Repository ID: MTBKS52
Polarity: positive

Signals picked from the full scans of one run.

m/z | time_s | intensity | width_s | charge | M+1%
559.479 | 1065 | 3.4e1 | 11 | - | -
521.474 | 1065 | 2.8e1 | 6 | - | -
391.286 | 1065 | 2.0e1 | 9 | - | -
658.496 | 1065 | 1.9e1 | 4 | - | -
527.411 | 1065 | 1.9e1 | 5 | - | -
643.582 | 1066 | 5.2e1 | 9 | - | -
561.502 | 1066 | 4.9e1 | 12 | - | -
627.562 | 1066 | 4.8e1 | 5 | - | -
728.681 | 1066 | 4.1e1 | 5 | - | -
684.629 | 1066 | 5.1e1 | 5 | - | -
535.487 | 1066 | 4.6e1 | 5 | - | -
547.482 | 1066 | 4.4e1 | 3 | - | -
523.484 | 1066 | 3.6e1 | 8 | - | -
696.625 | 1066 | 3.5e1 | 4 | - | -
519.472 | 1066 | 2.7e1 | 3 | - | -
503.412 | 1066 | 2.7e1 | 5 | - | -
555.553 | 1066 | 2.7e1 | 2 | - | -
709.498 | 1066 | 2.4e1 | 5 | - | -
607.433 | 1066 | 1.2e1 | 4 | - | -
560.497 | 1067 | 5.0e1 | 5 | - | -
600.522 | 1067 | 4.9e1 | 3 | - | -
526.529 | 1067 | 4.3e1 | 4 | - | -
265.969 | 1067 | 3.2e1 | 3 | - | -
145.986 | 1067 | 3.4e1 | 14 | - | -
707.602 | 1069 | 1.9e1 | 3 | - | -
520.713 | 1070 | 3.2e1 | 4 | - | -
371.814 | 1070 | 3.3e1 | 3 | - | -
178.997 | 1070 | 3.3e1 | 3 | - | -
479.710 | 1070 | 3.2e1 | 4 | - | -
608.634 | 1070 | 1.9e1 | 4 | - | -
163.991 | 1071 | 2.3e1 | 3 | - | -
159.965 | 1071 | 4.4e1 | 4 | - | -
130.006 | 1071 | 2.5e1 | 3 | - | -
112.959 | 1072 | 5.2e1 | 5 | - | -
283.909 | 1072 | 2.3e1 | 6 | - | -
489.743 | 1072 | 1.3e1 | 4 | - | -
425.757 | 1072 | 4.2e1 | 2 | - | -
591.666 | 1072 | 6.4e0 | 3 | - | -
353.830 | 1073 | 5.5e1 | 4 | - | -
133.931 | 1073 | 4.7e1 | 4 | - | -
396.740 | 1073 | 4.2e1 | 4 | - | -
314.817 | 1073 | 3.0e1 | 3 | - | -
370.828 | 1074 | 4.8e1 | 5 | - | -
124.955 | 1074 | 1.9e1 | 5 | - | -
125.970 | 1075 | 1.6e1 | 9 | - | -
325.827 | 1075 | 1.3e1 | 5 | - | -
156.970 | 1076 | 5.2e1 | 4 | - | -
149.956 | 1076 | 4.8e1 | 13 | - | -
145.932 | 1076 | 4.8e1 | 7 | - | -
187.961 | 1076 | 1.9e1 | 9 | - | -
163.996 | 1076 | 1.7e1 | 4 | - | -
295.854 | 1076 | 1.6e1 | 3 | - | -
508.703 | 1076 | 1.6e1 | 4 | - | -
153.951 | 1076 | 1.5e1 | 7 | - | -
454.768 | 1076 | 1.4e1 | 4 | - | -
109.022 | 1076 | 1.9e1 | 10 | - | -
126.975 | 1076 | 1.8e1 | 5 | - | -
420.792 | 1077 | 4.5e1 | 3 | - | -
115.964 | 1077 | 3.3e1 | 4 | - | -
100.510 | 1077 | 2.7e1 | 11 | - | -
153.990 | 1077 | 1.8e1 | 5 | - | -
133.927 | 1077 | 1.8e1 | 2 | - | -
112.519 | 1077 | 7.1e0 | 3 | - | -
122.963 | 1077 | 1.3e1 | 4 | - | -
246.938 | 1077 | 7.1e0 | 5 | - | -
195.990 | 1077 | 6.1e0 | 6 | - | -
304.892 | 1078 | 4.9e1 | 6 | - | -
144.984 | 1078 | 2.5e1 | 7 | - | -
130.008 | 1078 | 1.6e1 | 6 | - | -
125.468 | 1078 | 1.4e1 | 4 | - | -
299.897 | 1078 | 3.3e1 | 5 | - | -
115.970 | 1079 | 3.7e1 | 10 | - | -
144.987 | 1079 | 2.4e1 | 5 | - | -
570.723 | 1079 | 1.2e1 | 4 | - | -
496.711 | 1079 | 9.1e0 | 4 | - | -
494.814 | 1079 | 2.8e1 | 9 | - | -
138.993 | 1079 | 2.6e1 | 3 | - | -
217.862 | 1079 | 1.7e1 | 5 | - | -
238.370 | 1079 | 1.4e1 | 5 | - | -
273.895 | 1079 | 1.3e1 | 3 | - | -
110.520 | 1080 | 3.6e1 | 11 | - | -
525.718 | 1080 | 2.1e1 | 9 | - | -
165.989 | 1080 | 2.0e1 | 5 | - | -
305.900 | 1080 | 1.9e1 | 3 | - | -
512.804 | 1081 | 2.8e1 | 3 | - | -
158.000 | 1081 | 2.8e1 | 3 | - | -
172.992 | 1081 | 1.1e1 | 6 | - | -
526.703 | 1081 | 6.1e0 | 4 | - | -
361.794 | 1081 | 1.9e1 | 8 | - | -
151.953 | 1081 | 1.2e1 | 7 | - | -
148.472 | 1081 | 1.0e1 | 3 | - | -
289.873 | 1081 | 1.0e1 | 4 | - | -
301.878 | 1082 | 1.8e1 | 3 | - | -
225.896 | 1082 | 1.0e1 | 6 | - | -
229.865 | 1082 | 8.1e0 | 5 | - | -
131.972 | 1082 | 2.5e1 | 5 | - | -
223.991 | 1082 | 1.6e1 | 6 | - | -
131.930 | 1083 | 1.5e1 | 3 | - | -
136.464 | 1083 | 1.5e1 | 5 | - | -
160.968 | 1083 | 9.1e0 | 7 | - | -
